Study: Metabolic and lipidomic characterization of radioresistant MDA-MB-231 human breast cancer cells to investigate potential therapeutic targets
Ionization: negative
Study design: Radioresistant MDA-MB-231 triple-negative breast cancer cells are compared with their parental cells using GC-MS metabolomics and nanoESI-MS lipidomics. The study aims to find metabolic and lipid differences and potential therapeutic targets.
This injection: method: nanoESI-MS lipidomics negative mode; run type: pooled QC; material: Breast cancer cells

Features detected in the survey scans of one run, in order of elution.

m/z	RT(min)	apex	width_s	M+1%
617.1	1.77	3.2e3	7	-
836.4	1.77	3.2e3	3	-
861.5	1.77	2.6e3	6	-
747.6	1.77	5.6e3	3	-
567.1	1.77	4.8e3	11	-
588.5	1.77	3.1e3	2	-
721.6	1.77	2.4e3	2	-
592.9	1.77	2.4e3	2	-
759.2	1.77	3.8e3	6	-
552.2	1.77	3.3e3	6	-
757.8	1.77	3.2e3	4	-
1040.4	1.77	2.9e3	15	-
600.2	1.77	2.9e3	6	54
722.5	1.77	2.6e3	5	-
810.6	1.77	2.2e3	2	76
808.2	1.77	4.6e3	4	-
580.3	1.77	3.6e3	7	-
783.8	1.77	3.1e3	8	-
630.6	1.77	3.0e3	1	-
634.0	1.77	2.5e3	6	-
1014.4	1.77	2.4e3	5	-
548.2	1.77	2.3e3	13	-
608.2	1.77	6.0e3	9	-
593.5	1.77	3.7e3	1	-
750.6	1.77	3.1e3	6	-
615.0	1.77	3.1e3	10	-
805.9	1.77	2.7e3	4	-
1065.3	1.77	2.4e3	3	-
820.4	1.77	2.3e3	2	69
790.3	1.78	4.1e3	4	-
1041.7	1.78	2.5e3	7	-
719.5	1.78	3.4e3	3	-
556.2	1.78	2.5e3	1	-
1060.1	1.78	2.4e3	7	-
507.2	1.78	2.3e3	6	-
885.7	1.78	6.0e3	1	-
509.1	1.78	5.5e3	11	-
592.0	1.78	4.1e3	3	-
888.6	1.78	3.0e3	5	53
586.5	1.78	6.0e3	2	-
758.1	1.78	4.3e3	14	-
576.2	1.78	4.1e3	4	-
833.7	1.78	3.5e3	3	-
581.2	1.78	3.4e3	12	-
861.5	1.78	3.0e3	5	-
551.0	1.78	2.9e3	1	-
776.7	1.78	2.8e3	3	-
607.9	1.78	5.4e3	2	-
611.9	1.78	5.2e3	11	-
836.6	1.78	3.6e3	2	-
805.4	1.78	3.2e3	11	-
569.2	1.78	2.4e3	4	-
484.2	1.78	2.4e3	4	-
559.8	1.79	5.5e3	12	-
807.2	1.79	4.6e3	3	-
613.1	1.79	4.2e3	6	-
818.6	1.79	4.2e3	2	-
606.4	1.79	3.6e3	5	-
597.6	1.79	3.0e3	6	-
606.1	1.79	2.5e3	5	-
1038.5	1.79	2.4e3	11	-
578.0	1.79	5.7e3	7	-
511.1	1.79	5.5e3	7	-
887.7	1.79	4.9e3	3	-
633.9	1.79	3.3e3	6	-
618.1	1.79	3.1e3	10	-
598.0	1.79	3.1e3	13	-
508.1	1.79	2.6e3	4	-
642.1	1.79	2.4e3	5	-
804.3	1.79	2.3e3	3	-
721.5	1.79	2.3e3	5	-
1038.8	1.79	2.2e3	8	-
748.6	1.79	4.1e3	5	-
607.2	1.79	4.0e3	5	-
774.5	1.79	2.7e3	9	-
599.0	1.79	2.4e3	7	-
1063.8	1.79	2.3e3	7	-
582.4	1.79	5.3e3	4	-
761.7	1.79	4.2e3	2	-
580.2	1.79	4.1e3	8	-
819.4	1.79	3.6e3	10	-
626.1	1.79	2.7e3	12	-
509.0	1.80	5.8e3	3	-
534.3	1.80	4.7e3	12	-
718.6	1.80	3.8e3	6	-
809.5	1.80	3.6e3	13	-
577.2	1.80	3.4e3	7	-
591.1	1.80	3.3e3	6	-
836.0	1.80	2.8e3	8	-
551.5	1.80	2.4e3	2	-
512.2	1.80	2.4e3	4	-
789.5	1.80	5.2e3	12	-
616.5	1.80	2.4e3	1	-
791.3	1.80	2.2e3	5	-
538.4	1.80	5.8e3	5	-
592.2	1.80	5.1e3	7	-
863.6	1.80	4.2e3	6	-
577.1	1.80	3.4e3	2	-
834.4	1.80	2.9e3	7	-
746.5	1.80	2.7e3	9	-
1040.1	1.80	2.6e3	8	-
533.0	1.80	2.5e3	3	-
885.5	1.80	6.0e3	2	-
807.6	1.80	5.7e3	15	-
540.1	1.80	4.0e3	7	31
615.2	1.80	3.8e3	6	-
784.2	1.80	3.1e3	4	-
635.9	1.80	2.3e3	13	-
812.4	1.80	2.2e3	5	-
533.4	1.80	2.2e3	1	-
606.7	1.80	5.0e3	10	-
568.4	1.80	5.0e3	1	-
613.8	1.80	3.3e3	5	-
718.7	1.80	2.8e3	1	-
630.2	1.80	2.8e3	6	-
761.2	1.81	5.1e3	8	-
558.1	1.81	4.0e3	10	-
783.1	1.81	2.5e3	5	-
619.1	1.81	2.4e3	7	-
642.9	1.81	2.3e3	7	-
611.0	1.81	5.8e3	5	-
632.7	1.81	3.1e3	13	-
579.6	1.81	2.8e3	5	-
552.5	1.81	2.6e3	2	-
539.2	1.81	6.0e3	7	-
559.1	1.81	5.7e3	3	-
747.6	1.81	5.4e3	3	-
589.0	1.81	3.9e3	5	-
576.0	1.81	3.5e3	6	-
886.6	1.81	5.0e3	9	-
617.1	1.81	4.1e3	7	-
578.7	1.81	2.3e3	1	-
512.0	1.81	2.3e3	9	-
744.6	1.81	2.2e3	3	-
606.6	1.82	4.3e3	2	-
632.3	1.82	4.0e3	6	-
750.6	1.82	2.5e3	2	-
1046.6	1.82	2.4e3	2	-
560.5	1.82	5.1e3	1	-
591.8	1.82	4.5e3	1	-
596.5	1.82	3.9e3	1	-
757.9	1.82	3.2e3	1	-
746.7	1.82	3.0e3	2	-
579.1	1.82	2.9e3	6	-
640.0	1.82	2.9e3	7	-
810.1	1.82	2.6e3	2	71
758.3	1.82	4.1e3	10	-
552.1	1.82	3.4e3	7	-
804.5	1.82	2.2e3	11	-
597.2	1.82	3.6e3	2	-
641.3	1.82	2.3e3	7	-
1014.3	1.82	2.2e3	12	-
718.5	1.83	3.6e3	3	-
806.1	1.83	3.2e3	8	-
508.1	1.83	2.5e3	8	-
816.4	1.83	2.4e3	8	-
1068.2	1.83	2.4e3	5	-
565.7	1.83	5.7e3	2	-
616.2	1.83	5.6e3	5	-
580.0	1.83	4.2e3	3	-
575.7	1.83	2.8e3	2	-
764.5	1.83	2.4e3	6	-
600.4	1.83	2.6e3	6	-
593.4	1.83	2.5e3	1	-
580.5	1.83	3.9e3	6	-
719.7	1.83	2.5e3	3	-
784.5	1.83	2.5e3	1	-
616.6	1.83	2.3e3	2	-
509.2	1.83	4.9e3	1	47
834.5	1.83	2.8e3	9	-
864.6	1.83	2.4e3	5	-
748.6	1.84	5.3e3	5	39
600.1	1.84	2.9e3	7	-
599.9	1.84	2.7e3	2	-
862.6	1.84	2.2e3	6	-
598.4	1.84	3.1e3	5	-
816.4	1.84	2.3e3	8	-
722.7	1.84	2.2e3	6	-
559.7	1.84	4.7e3	8	-
835.5	1.84	4.3e3	10	-
790.0	1.84	2.9e3	2	-
831.7	1.84	2.7e3	25	-
617.9	1.84	3.2e3	7	-
593.2	1.84	3.1e3	4	-
569.3	1.84	2.9e3	4	59
576.9	1.84	2.7e3	7	-
861.8	1.84	2.7e3	2	-
507.0	1.84	2.4e3	3	-
835.2	1.84	2.3e3	5	-
635.5	1.84	2.3e3	2	-
745.5	1.84	2.2e3	4	-
805.6	1.84	2.5e3	1	-
633.3	1.84	2.3e3	4	-
1038.6	1.84	2.2e3	4	-
550.2	1.85	3.9e3	8	-
569.2	1.85	2.8e3	7	-
630.2	1.85	2.4e3	12	-
611.8	1.85	5.0e3	4	-
818.4	1.85	4.7e3	2	-
1066.8	1.85	3.2e3	14	-
